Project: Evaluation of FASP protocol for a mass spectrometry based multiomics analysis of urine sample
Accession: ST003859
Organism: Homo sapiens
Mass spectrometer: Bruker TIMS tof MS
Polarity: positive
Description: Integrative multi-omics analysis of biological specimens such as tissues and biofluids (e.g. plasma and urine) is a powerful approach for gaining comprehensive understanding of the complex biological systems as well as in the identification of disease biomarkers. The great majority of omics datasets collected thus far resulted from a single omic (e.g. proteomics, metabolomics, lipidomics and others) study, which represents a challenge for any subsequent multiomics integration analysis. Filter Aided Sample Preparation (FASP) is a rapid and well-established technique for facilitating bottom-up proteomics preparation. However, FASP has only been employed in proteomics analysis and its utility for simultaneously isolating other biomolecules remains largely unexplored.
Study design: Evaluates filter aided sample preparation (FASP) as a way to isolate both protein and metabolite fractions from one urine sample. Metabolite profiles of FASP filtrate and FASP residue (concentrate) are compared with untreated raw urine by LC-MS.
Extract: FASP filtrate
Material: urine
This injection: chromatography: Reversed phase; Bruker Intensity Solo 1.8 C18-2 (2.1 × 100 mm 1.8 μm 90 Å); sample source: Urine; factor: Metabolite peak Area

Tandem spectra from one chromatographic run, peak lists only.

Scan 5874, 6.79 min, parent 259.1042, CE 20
41.0387 (372), 43.0527 (293), 46.0673 (303), 53.0388 (198), 56.0487 (215), 56.9643 (191), 57.0334 (501), 60.0794 (406), 67.0539 (239), 68.0490 (245), 71.0859 (532), 84.0440 (535), 85.0275 (999), 121.0633 (368), 138.0890 (198), 168.0547 (228), 182.0187 (232), 201.1120 (235)

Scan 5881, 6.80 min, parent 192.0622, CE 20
43.0175 (74), 43.0298 (95), 44.0109 (82), 50.0136 (71), 65.0385 (61), 66.0399 (77), 78.0437 (70), 91.0525 (154), 92.0554 (62), 116.0477 (56), 117.0547 (108), 118.0647 (203), 119.0470 (111), 132.0614 (92), 146.0578 (999), 147.0607 (49), 147.0855 (68), 178.0427 (77)

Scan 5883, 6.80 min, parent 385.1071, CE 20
43.0175 (416), 45.0334 (267), 46.0363 (184), 69.0322 (162), 73.0276 (264), 105.0636 (182), 119.0838 (636), 123.0416 (341), 131.0478 (495), 133.0990 (955), 147.0400 (250), 147.0916 (173), 149.0574 (688), 175.1456 (999), 191.0689 (658), 193.1582 (190), 209.0767 (457), 273.1075 (165)

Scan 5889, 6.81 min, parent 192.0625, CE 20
41.0378 (94), 41.0640 (72), 43.0176 (106), 44.0235 (116), 53.0381 (140), 55.0169 (171), 55.0529 (133), 58.9951 (116), 65.0363 (210), 84.0802 (212), 91.0506 (135), 91.0717 (133), 106.0648 (142), 118.0633 (118), 125.0215 (123), 135.0804 (106), 146.0582 (999), 147.0593 (166)

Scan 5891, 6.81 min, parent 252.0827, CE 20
43.0174 (272), 43.0556 (484), 44.0491 (424), 45.0326 (484), 55.0169 (257), 55.0530 (999), 78.0437 (278), 89.0374 (333), 93.0552 (247), 117.0310 (242), 132.0418 (247), 137.0577 (631), 147.0609 (272), 156.1035 (363), 163.0247 (252), 166.0550 (293), 193.0963 (247), 206.0804 (414)

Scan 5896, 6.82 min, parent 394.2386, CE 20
43.0166 (699), 55.0542 (484), 61.0089 (430), 84.0403 (607), 86.0950 (453), 118.0632 (384), 130.0640 (438), 146.0578 (407), 149.0804 (384), 156.1194 (469), 179.0552 (492), 217.0951 (492), 218.0260 (407), 219.0770 (830), 219.0972 (584), 220.1042 (999), 235.1531 (738), 351.1918 (446)

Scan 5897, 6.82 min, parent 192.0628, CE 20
41.0380 (97), 45.0324 (124), 51.0211 (124), 55.0168 (163), 58.9950 (142), 69.0324 (108), 69.0702 (87), 78.0329 (90), 83.0535 (148), 117.0545 (127), 119.0477 (124), 123.0534 (140), 146.0583 (999), 146.0834 (29), 147.0619 (192), 161.0676 (53), 174.1207 (179)

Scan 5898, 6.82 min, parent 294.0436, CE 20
41.0379 (999), 43.4278 (322), 45.0324 (279), 53.0381 (322), 57.0700 (301), 85.0268 (435), 93.0443 (295), 107.0480 (521), 120.0788 (381), 136.0830 (306), 148.0854 (285), 159.0633 (360), 169.0989 (408), 178.0416 (285), 189.0875 (311), 246.0398 (988), 276.1355 (317), 279.0191 (403)

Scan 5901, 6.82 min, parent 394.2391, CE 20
44.0482 (641), 45.0327 (952), 60.0841 (622), 61.0395 (556), 95.0487 (594), 110.0738 (641), 145.0737 (999), 147.0779 (716), 162.0647 (556), 202.0854 (679), 218.0764 (848), 220.1010 (726), 235.1502 (763), 296.1616 (565), 309.1757 (584), 376.1484 (707), 376.2273 (763), 394.2341 (858)

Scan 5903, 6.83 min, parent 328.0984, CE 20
41.0381 (111), 43.0176 (242), 45.0330 (82), 55.0165 (95), 57.0329 (57), 60.0747 (55), 60.0812 (71), 82.0638 (67), 85.0268 (143), 106.0630 (69), 120.0788 (101), 121.1009 (53), 140.0147 (58), 152.0676 (999), 153.0512 (90), 164.1238 (55), 188.0865 (55), 283.1715 (56)

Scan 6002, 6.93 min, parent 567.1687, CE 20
130.0471 (188), 159.0100 (87), 179.0551 (64), 188.0601 (78), 259.0593 (83), 259.0707 (96), 263.1119 (82), 265.1159 (139), 287.0987 (106), 302.0246 (69), 302.1444 (134), 303.0703 (999), 304.0756 (185), 304.1182 (100), 305.1407 (70), 392.2147 (70), 506.7335 (74), 567.1667 (172)

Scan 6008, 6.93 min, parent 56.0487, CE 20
40.7836 (999), 41.2668 (999), 41.7853 (999), 42.3399 (999), 46.7248 (999), 51.7704 (999), 53.8191 (999)

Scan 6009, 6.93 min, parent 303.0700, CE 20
40.9604 (369), 43.0173 (335), 52.0298 (295), 57.0688 (340), 67.0540 (999), 73.0093 (307), 81.0688 (551), 85.0267 (766), 86.0264 (318), 99.0793 (318), 101.0930 (301), 113.0954 (409), 125.0072 (295), 144.0984 (295), 145.0491 (414), 172.0409 (710), 198.0559 (431), 254.0818 (307)

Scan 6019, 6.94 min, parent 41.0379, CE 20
40.3910 (999)

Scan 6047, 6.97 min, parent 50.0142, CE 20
43.9879 (15), 50.0143 (999)

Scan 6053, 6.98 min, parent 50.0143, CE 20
41.0008 (23), 43.9892 (8), 43.9991 (12), 50.0147 (999)

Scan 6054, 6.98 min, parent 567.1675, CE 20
40.9600 (78), 130.0505 (118), 142.0618 (55), 142.1201 (73), 143.1154 (90), 149.0938 (67), 150.0604 (85), 157.0780 (54), 192.0689 (54), 250.0936 (64), 259.1415 (56), 302.2088 (78), 303.0687 (999), 303.2023 (62), 304.0734 (199), 305.0690 (59), 344.1220 (68), 567.1658 (126)

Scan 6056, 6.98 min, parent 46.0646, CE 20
42.2336 (999), 44.1694 (999)

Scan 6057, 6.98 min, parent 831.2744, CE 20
130.0464 (96), 216.0349 (49), 220.0049 (65), 220.0702 (62), 248.0937 (55), 259.0707 (589), 259.1010 (110), 260.0762 (173), 301.0828 (61), 303.0625 (134), 327.0966 (49), 344.1227 (250), 479.1930 (84), 540.2381 (62), 565.2034 (50), 567.1678 (999), 568.1741 (396), 569.1731 (184)

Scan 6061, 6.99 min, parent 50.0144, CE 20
49.0062 (26), 50.0145 (999), 50.0482 (17)

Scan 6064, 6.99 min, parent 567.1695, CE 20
40.9606 (72), 44.0485 (77), 97.9883 (75), 122.0243 (63), 130.0498 (75), 131.0142 (59), 221.1492 (71), 242.1144 (63), 257.1820 (89), 265.1140 (145), 266.1174 (119), 301.1724 (96), 303.0683 (999), 304.0734 (149), 355.1560 (72), 523.1634 (60), 523.1820 (99), 567.1639 (64)

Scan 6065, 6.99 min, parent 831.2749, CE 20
182.1138 (72), 188.0385 (55), 259.0721 (489), 260.0747 (58), 344.1241 (123), 345.1246 (57), 369.0988 (62), 378.1169 (58), 388.1901 (61), 460.1529 (59), 479.1758 (65), 524.1826 (99), 547.2975 (80), 566.2585 (72), 566.3136 (61), 567.1687 (999), 568.1712 (148), 569.1692 (63)

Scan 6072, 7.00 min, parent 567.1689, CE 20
130.0481 (137), 138.0875 (101), 147.0723 (79), 149.0592 (86), 151.0745 (86), 167.0117 (75), 238.9799 (71), 241.0983 (88), 257.1816 (81), 259.0708 (107), 260.0736 (94), 279.1629 (79), 302.2050 (77), 303.0708 (999), 304.0724 (324), 304.1351 (161), 305.0702 (127), 567.1711 (236)

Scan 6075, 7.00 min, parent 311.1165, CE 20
43.0538 (24), 45.0330 (27), 46.0647 (999), 47.0680 (65), 53.0411 (20), 72.0458 (22), 73.0283 (33), 123.0629 (23), 124.0737 (21), 129.0635 (25), 130.0477 (35), 180.0234 (33), 183.1480 (25), 235.0959 (24), 248.0870 (21), 251.1364 (23), 265.1129 (33), 311.1167 (43)

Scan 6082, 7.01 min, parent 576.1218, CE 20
56.9627 (79), 105.0317 (134), 131.0468 (166), 163.0711 (230), 174.0199 (637), 175.0240 (80), 180.0631 (354), 218.0095 (444), 223.0935 (999), 236.0183 (89), 287.0962 (290), 311.1143 (77), 353.0770 (98), 397.0650 (490), 398.0699 (161), 399.0655 (125), 415.0756 (475), 416.0803 (83)

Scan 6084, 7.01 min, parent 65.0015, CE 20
41.3132 (48), 43.9881 (199), 48.7401 (48), 53.0010 (999), 54.2373 (48), 57.3755 (48), 58.3474 (48), 65.0001 (193)

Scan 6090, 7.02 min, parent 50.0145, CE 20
41.0079 (7), 43.9893 (15), 47.0488 (14), 50.0144 (999)

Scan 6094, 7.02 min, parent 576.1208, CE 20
105.0319 (318), 131.0467 (279), 132.0502 (101), 163.0728 (402), 174.0199 (999), 175.0227 (82), 180.0629 (464), 192.0290 (169), 210.0404 (92), 218.0088 (552), 223.0922 (847), 236.0212 (106), 254.0281 (119), 397.0651 (895), 397.0919 (91), 398.0663 (138), 415.0736 (504), 416.0794 (178)

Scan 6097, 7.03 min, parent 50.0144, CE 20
43.9886 (12), 50.0143 (999)

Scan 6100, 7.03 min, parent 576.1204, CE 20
105.0316 (208), 131.0467 (100), 137.0575 (44), 144.0094 (49), 163.0736 (216), 174.0204 (999), 175.0232 (75), 180.0651 (110), 205.0838 (64), 218.0080 (248), 223.0937 (586), 236.0198 (117), 270.0692 (42), 309.0848 (80), 397.0652 (716), 398.0680 (152), 415.0752 (254), 416.0820 (60)

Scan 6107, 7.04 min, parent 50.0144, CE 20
41.0035 (6), 42.0103 (7), 43.9911 (6), 50.0143 (999)

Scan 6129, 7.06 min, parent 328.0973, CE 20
41.0383 (150), 43.0175 (552), 44.0485 (231), 45.0326 (276), 55.0172 (128), 55.0523 (108), 56.0478 (158), 57.0324 (538), 60.0794 (306), 79.0534 (179), 85.0278 (406), 110.0587 (456), 141.1028 (114), 148.0719 (112), 152.0694 (999), 154.0850 (532), 169.0943 (193), 183.1092 (112)

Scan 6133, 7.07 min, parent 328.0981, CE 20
43.0174 (842), 44.0492 (258), 45.0331 (794), 55.0170 (323), 57.0326 (451), 60.0799 (520), 72.0790 (187), 85.0271 (421), 107.0821 (184), 110.0586 (341), 113.0207 (179), 115.0492 (221), 131.0822 (183), 134.0566 (218), 141.0991 (386), 152.0686 (999), 153.0702 (251), 154.0844 (967)

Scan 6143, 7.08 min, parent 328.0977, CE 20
43.0169 (249), 44.0489 (322), 45.0332 (481), 55.0531 (261), 57.0323 (252), 60.0799 (245), 69.0691 (122), 71.0112 (161), 73.0272 (217), 85.0278 (256), 110.0580 (144), 141.0164 (189), 148.0728 (143), 152.0688 (999), 154.0837 (508), 159.0264 (279), 169.0940 (292), 183.1107 (250)

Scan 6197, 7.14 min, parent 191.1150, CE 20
55.0552 (910), 63.9304 (161), 68.9970 (660), 77.0457 (945), 79.0524 (696), 90.0455 (731), 120.0787 (375), 144.0871 (910), 158.8277 (161), 174.0871 (999), 174.9363 (161)

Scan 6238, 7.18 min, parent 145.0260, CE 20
51.0225 (594), 55.0518 (130), 62.0141 (999), 62.8492 (130), 63.0226 (753), 63.4086 (130), 82.4517 (130), 86.0378 (130), 89.0380 (898), 90.0429 (420), 91.0089 (130), 92.4162 (130), 116.6857 (130), 141.0114 (130)

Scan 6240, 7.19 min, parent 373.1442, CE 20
41.0384 (311), 43.0174 (502), 55.0543 (272), 60.0802 (204), 67.0528 (178), 79.0537 (162), 107.0824 (369), 129.0673 (220), 130.0852 (243), 133.1002 (180), 135.1157 (191), 161.0934 (201), 179.1039 (400), 196.0383 (222), 196.1301 (353), 197.1143 (999), 198.1095 (180), 200.0726 (165)

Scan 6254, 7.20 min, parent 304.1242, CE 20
43.0185 (37), 43.0534 (59), 46.0652 (32), 56.0479 (39), 60.0801 (46), 84.0426 (82), 105.0680 (64), 129.0628 (91), 130.0477 (144), 130.0630 (999), 131.0498 (53), 131.0670 (125), 132.0983 (57), 146.9729 (30), 158.0590 (96), 177.0504 (34), 181.1185 (30), 241.0922 (69)

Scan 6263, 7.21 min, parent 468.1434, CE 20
69.0312 (108), 73.0280 (75), 102.0880 (96), 107.0475 (61), 116.0551 (62), 127.0697 (70), 148.0741 (95), 160.0494 (206), 203.0669 (999), 204.0711 (143), 221.0766 (95), 237.0794 (55), 246.1108 (69), 253.0957 (58), 291.0790 (73), 292.1150 (82), 349.1471 (64), 379.0969 (247)

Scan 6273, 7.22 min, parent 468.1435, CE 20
45.0320 (50), 96.0413 (83), 105.0670 (52), 115.0529 (101), 115.0631 (84), 118.0654 (67), 119.0905 (56), 143.0468 (66), 145.1008 (68), 159.0755 (54), 160.0483 (51), 171.0411 (68), 203.0673 (999), 204.0695 (113), 247.1645 (73), 292.1115 (68), 293.1158 (56), 379.0952 (174)

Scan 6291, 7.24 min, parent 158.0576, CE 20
45.9822 (191), 69.9653 (191), 81.0052 (191), 82.9148 (191), 90.0368 (191), 90.8770 (191), 106.9942 (191), 115.0499 (999)

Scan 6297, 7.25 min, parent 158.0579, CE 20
43.9920 (204), 44.0921 (204), 45.0333 (999), 47.2441 (204), 47.5558 (204), 65.1019 (204), 66.1331 (204), 73.7529 (204), 79.6305 (204), 90.2756 (204), 95.8179 (204), 124.1320 (204), 127.7335 (204), 132.3793 (204), 136.7697 (204)

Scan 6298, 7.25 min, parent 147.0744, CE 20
40.0254 (718), 55.0170 (999), 56.0557 (140), 59.5057 (140), 63.7596 (140), 64.0275 (546), 64.2651 (140), 69.0559 (140), 69.0873 (140), 76.0161 (812), 84.0404 (281), 88.6110 (140), 94.0461 (140), 111.9071 (140), 130.0469 (156), 141.5344 (140), 144.0851 (140)

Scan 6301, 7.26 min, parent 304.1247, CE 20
85.0270 (34), 103.0524 (21), 128.0472 (22), 129.0642 (37), 130.0631 (999), 131.0665 (107), 147.0746 (79), 158.0578 (72), 175.0849 (34), 213.0993 (24), 241.0941 (37)

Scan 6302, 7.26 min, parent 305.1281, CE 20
55.0536 (35), 56.0484 (33), 60.0801 (24), 84.0433 (76), 85.0274 (62), 103.0528 (23), 129.0635 (44), 130.0632 (999), 131.0661 (136), 147.0743 (105), 158.0574 (51), 175.0847 (41), 213.0996 (21)

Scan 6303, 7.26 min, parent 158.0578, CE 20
41.0377 (489), 53.0374 (999), 79.9899 (94), 100.0295 (94)

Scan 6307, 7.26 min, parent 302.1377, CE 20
41.0378 (27), 55.0530 (23), 60.0803 (27), 84.0436 (81), 85.0278 (22), 103.0532 (22), 128.0482 (23), 129.0640 (38), 130.0632 (999), 147.0742 (101), 158.0585 (27), 175.0853 (44), 213.1005 (29), 241.0947 (21)

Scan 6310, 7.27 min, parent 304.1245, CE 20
60.0799 (37), 85.0268 (27), 103.0526 (31), 128.0476 (21), 129.0638 (64), 130.0632 (999), 131.0665 (82), 147.0742 (107), 158.0573 (38), 175.0844 (22), 213.0993 (20), 241.0946 (21)

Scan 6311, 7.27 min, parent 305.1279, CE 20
55.0534 (41), 56.0488 (41), 57.0326 (21), 60.0799 (58), 83.0585 (21), 84.0429 (76), 85.0273 (92), 103.0528 (22), 128.0482 (22), 129.0636 (44), 130.0630 (999), 131.0661 (107), 147.0736 (81), 158.0574 (76), 175.0841 (25), 241.0938 (25)

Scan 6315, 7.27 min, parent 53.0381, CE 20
51.0874 (191), 53.0412 (999)

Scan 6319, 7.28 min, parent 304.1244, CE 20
60.0802 (73), 85.0273 (62), 103.0527 (32), 128.0472 (30), 129.0634 (42), 130.0629 (999), 131.0664 (118), 147.0746 (99), 158.0582 (59), 175.0846 (21), 227.1247 (23)

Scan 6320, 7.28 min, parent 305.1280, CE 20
41.0382 (31), 53.0380 (31), 55.0531 (107), 56.0485 (43), 57.0328 (37), 60.0797 (97), 83.0592 (38), 84.0433 (113), 85.0272 (165), 128.0480 (29), 129.0641 (47), 130.0630 (999), 131.0667 (163), 147.0744 (109), 158.0570 (82), 175.0835 (48), 213.1001 (43), 241.0936 (38)

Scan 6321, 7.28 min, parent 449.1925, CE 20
43.0256 (39), 44.0494 (36), 61.0368 (31), 67.0515 (29), 97.0622 (38), 102.0612 (36), 108.0392 (34), 112.9907 (30), 133.0236 (32), 179.0665 (31), 238.1012 (32), 273.1248 (34), 273.1630 (999), 274.1648 (119), 276.1545 (30), 294.0551 (30), 314.0555 (38), 449.1933 (545)

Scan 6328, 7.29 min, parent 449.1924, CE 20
69.0665 (36), 107.0463 (35), 130.0637 (25), 173.0623 (25), 175.1085 (27), 201.1274 (25), 206.0882 (29), 244.0096 (27), 244.0553 (28), 267.0621 (28), 272.1014 (37), 272.1258 (25), 273.1640 (999), 274.1087 (43), 274.1379 (33), 274.1678 (138), 307.0768 (25), 449.1927 (356)

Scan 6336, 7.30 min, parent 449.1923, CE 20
41.0381 (24), 61.0121 (23), 69.0687 (30), 113.0576 (29), 153.0146 (24), 164.0681 (23), 197.0626 (40), 214.0611 (23), 215.1041 (31), 215.1255 (25), 272.0995 (23), 273.0671 (51), 273.1633 (999), 273.2015 (33), 274.1389 (23), 274.1691 (87), 286.1978 (34), 449.1918 (469)

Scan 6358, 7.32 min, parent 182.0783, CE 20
41.0383 (557), 43.0176 (292), 51.0227 (251), 53.0380 (999), 55.0166 (246), 55.0539 (214), 56.0507 (201), 66.0451 (228), 67.0168 (260), 68.0490 (593), 70.0629 (297), 79.0537 (319), 80.0575 (196), 105.0297 (255), 107.0460 (529), 108.0519 (224), 115.0540 (265), 139.0506 (265)

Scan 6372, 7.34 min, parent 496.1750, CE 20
115.0537 (61), 123.0424 (102), 145.0983 (65), 147.0432 (78), 167.0668 (67), 171.0409 (183), 175.0741 (85), 188.0442 (121), 203.0672 (999), 204.0702 (191), 215.0676 (68), 274.1577 (71), 283.1308 (85), 319.1640 (98), 320.1441 (211), 321.1525 (79), 322.1578 (86), 354.2350 (63)

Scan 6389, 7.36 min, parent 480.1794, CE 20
69.0313 (78), 115.0513 (88), 118.0732 (41), 120.0786 (60), 137.0577 (79), 138.0598 (51), 160.0501 (100), 161.0584 (42), 171.0429 (58), 174.0518 (50), 175.0720 (87), 188.0432 (78), 190.0592 (41), 203.0671 (999), 204.0690 (120), 304.1496 (798), 305.1531 (128), 480.1785 (346)

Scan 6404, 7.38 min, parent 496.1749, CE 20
100.0731 (54), 115.0529 (121), 132.0556 (67), 143.0471 (97), 151.0378 (52), 160.0487 (129), 161.0567 (107), 171.0432 (139), 172.0916 (66), 189.0484 (52), 203.0670 (999), 204.0705 (218), 243.1647 (44), 303.1166 (49), 320.1410 (131), 321.0383 (46), 321.1480 (53), 496.1794 (200)

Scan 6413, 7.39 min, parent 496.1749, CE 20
86.0933 (68), 115.0528 (66), 123.0421 (233), 137.0582 (65), 143.0485 (149), 145.0491 (115), 171.0395 (64), 176.0764 (99), 188.0436 (76), 193.0457 (61), 203.0675 (999), 204.0709 (78), 217.0840 (70), 241.0468 (59), 311.0883 (60), 320.1414 (60), 380.1141 (60), 496.1740 (118)

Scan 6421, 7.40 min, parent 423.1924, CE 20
60.0428 (629), 61.0393 (999), 93.0669 (546), 109.0768 (490), 130.0856 (592), 147.1102 (592), 158.0697 (500), 187.0754 (564), 212.0882 (564), 235.0778 (647), 246.1098 (731), 247.1266 (500), 249.1196 (666), 254.1563 (906), 320.1347 (647), 359.0829 (546), 359.1966 (777), 423.1914 (897)

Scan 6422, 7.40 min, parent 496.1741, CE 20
89.0348 (103), 114.0688 (134), 144.0545 (140), 161.0579 (262), 171.0410 (310), 188.0428 (119), 203.0324 (132), 203.0686 (999), 204.0718 (436), 227.1276 (109), 245.0881 (115), 280.1147 (107), 286.1664 (126), 287.0861 (105), 320.0853 (140), 320.1464 (111), 415.2084 (105), 496.1740 (172)

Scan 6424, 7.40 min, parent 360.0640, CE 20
44.0492 (999), 55.0536 (186), 61.0394 (377), 69.0680 (325), 72.0794 (147), 73.0269 (153), 86.0948 (335), 122.0580 (161), 141.1008 (423), 167.0704 (184), 169.0950 (614), 184.0331 (373), 196.9567 (153), 200.9789 (145), 201.1206 (773), 202.1250 (295), 316.1632 (201), 343.1841 (186)

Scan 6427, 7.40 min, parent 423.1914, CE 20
85.0825 (456), 121.0449 (424), 123.0772 (999), 147.1118 (496), 150.0876 (400), 187.0747 (527), 187.1304 (496), 195.1372 (424), 204.0984 (408), 235.0787 (543), 247.1120 (448), 248.0880 (647), 255.1569 (519), 290.1352 (456), 311.0384 (503), 313.1875 (503), 318.1549 (759), 359.1929 (647)

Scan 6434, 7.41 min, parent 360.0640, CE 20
43.0174 (158), 44.0488 (999), 55.0529 (353), 61.0390 (265), 69.0691 (401), 86.0961 (238), 141.1009 (396), 154.0703 (175), 162.0890 (175), 169.0934 (413), 183.1022 (155), 184.0360 (223), 184.0592 (165), 199.0171 (248), 201.1197 (904), 202.1248 (150), 283.1031 (243), 301.1123 (235)

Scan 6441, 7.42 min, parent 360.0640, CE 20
41.0369 (334), 44.0497 (519), 45.0575 (192), 69.0690 (316), 73.0325 (238), 87.0983 (299), 113.0602 (252), 125.0584 (195), 139.0691 (220), 141.0637 (213), 141.1003 (999), 156.0626 (224), 169.0949 (782), 199.0185 (363), 199.0847 (448), 201.1194 (668), 273.1204 (281), 301.1143 (213)

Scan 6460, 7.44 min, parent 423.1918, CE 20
43.0257 (435), 55.0174 (490), 57.0687 (380), 123.0774 (999), 166.1199 (435), 182.1145 (582), 229.0465 (956), 245.0392 (533), 246.1088 (447), 247.0905 (521), 247.1077 (362), 247.1422 (509), 249.1121 (454), 249.1422 (496), 318.1521 (686), 359.1956 (631), 360.1976 (619), 423.1893 (889)

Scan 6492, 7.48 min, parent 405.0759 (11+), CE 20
61.0389 (48), 72.0808 (43), 121.0269 (68), 128.0610 (76), 138.1260 (41), 141.0161 (94), 151.1105 (72), 157.0632 (273), 158.0688 (42), 167.0458 (45), 185.0572 (102), 195.0973 (72), 228.0690 (53), 229.0470 (999), 229.0718 (49), 229.1382 (108), 230.0484 (210), 231.0986 (66)

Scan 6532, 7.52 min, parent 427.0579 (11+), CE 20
41.0373 (524), 43.0153 (483), 71.0144 (533), 84.0796 (641), 125.0577 (807), 127.0928 (433), 141.0544 (425), 159.1132 (425), 192.0662 (500), 203.1123 (433), 250.1026 (591), 251.0278 (425), 251.1225 (758), 252.0984 (425), 253.0811 (516), 253.1406 (999), 279.1421 (425), 429.2529 (458)

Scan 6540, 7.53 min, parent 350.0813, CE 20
43.0174 (68), 44.0527 (82), 55.0533 (99), 57.0330 (69), 59.1535 (68), 60.0793 (139), 128.0474 (999), 131.0460 (79), 152.0644 (78), 156.0421 (113), 172.0482 (78), 174.0535 (214), 180.0964 (82), 190.9981 (78), 240.0606 (81), 302.5493 (78), 314.0675 (77), 334.0775 (69)

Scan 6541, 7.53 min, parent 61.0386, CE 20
40.1118 (999), 45.2688 (999), 47.8880 (999), 57.9519 (999)

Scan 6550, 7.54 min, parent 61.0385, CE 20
42.3163 (250), 48.9961 (250), 51.9943 (999)

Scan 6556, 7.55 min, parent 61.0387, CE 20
48.7511 (999), 53.1089 (999), 58.4531 (999)

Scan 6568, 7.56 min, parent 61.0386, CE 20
43.9834 (928), 44.0126 (999), 52.3913 (357), 56.3574 (214), 57.0770 (214), 58.4916 (214)
